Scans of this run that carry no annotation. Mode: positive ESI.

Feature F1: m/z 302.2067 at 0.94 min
86.098 5
116.070 7
120.044 24
148.039 100
149.040 9
153.041 7
166.050 72
167.054 5
194.044 5
203.135 5

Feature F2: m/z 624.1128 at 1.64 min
475.993 2
477.989 4
540.006 11
558.016 3
622.028 100

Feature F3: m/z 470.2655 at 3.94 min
83.086 3
126.092 6
166.085 8
180.102 5
285.161 4
344.172 7
345.181 100
346.184 24
468.307 3
470.267 49

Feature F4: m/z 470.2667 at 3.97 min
83.085 6
110.070 7
180.103 6
199.178 14
227.177 6
344.176 12
345.180 100
346.185 21
468.303 11
470.268 33

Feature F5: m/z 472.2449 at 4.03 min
124.078 13
168.065 8
180.103 100
181.106 14
303.170 17
304.173 7
345.182 25
346.186 5
347.157 23
470.269 11

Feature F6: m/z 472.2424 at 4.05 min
124.076 4
168.063 8
180.102 100
181.106 9
303.170 15
345.181 9
347.161 31
470.259 5

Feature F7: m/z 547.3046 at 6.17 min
135.117 10
215.182 9
236.090 13
339.266 13
492.311 55
493.315 15
504.269 8
520.798 8
532.301 100
533.308 20

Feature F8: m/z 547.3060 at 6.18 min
236.084 14
339.270 16
492.311 44
493.313 13
532.300 100
533.309 26

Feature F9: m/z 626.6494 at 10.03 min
289.947 5
478.990 7
540.004 5
541.008 14
542.007 10
559.023 7
622.041 6
623.033 100
624.031 74
625.039 8

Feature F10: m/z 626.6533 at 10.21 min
331.956 5
477.986 6
478.989 6
540.004 6
541.010 12
542.007 8
559.018 5
623.032 100
624.033 80
625.035 8

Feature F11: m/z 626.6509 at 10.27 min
190.902 10
414.977 3
478.994 9
541.005 15
542.006 7
559.015 6
622.022 4
623.031 100
624.033 80
625.033 10

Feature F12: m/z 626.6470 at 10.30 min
190.901 5
393.972 5
478.992 5
541.008 17
542.004 7
559.022 6
622.032 7
623.032 100
624.034 85
625.033 9

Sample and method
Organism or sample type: Homo sapiens
MS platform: impact
Study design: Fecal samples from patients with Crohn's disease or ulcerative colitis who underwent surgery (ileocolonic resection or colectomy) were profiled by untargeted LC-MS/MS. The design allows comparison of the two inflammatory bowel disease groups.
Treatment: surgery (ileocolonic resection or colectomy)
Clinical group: ulcerative colitis
Material: feces
Dataset: SEED Grants - IBD Fecal
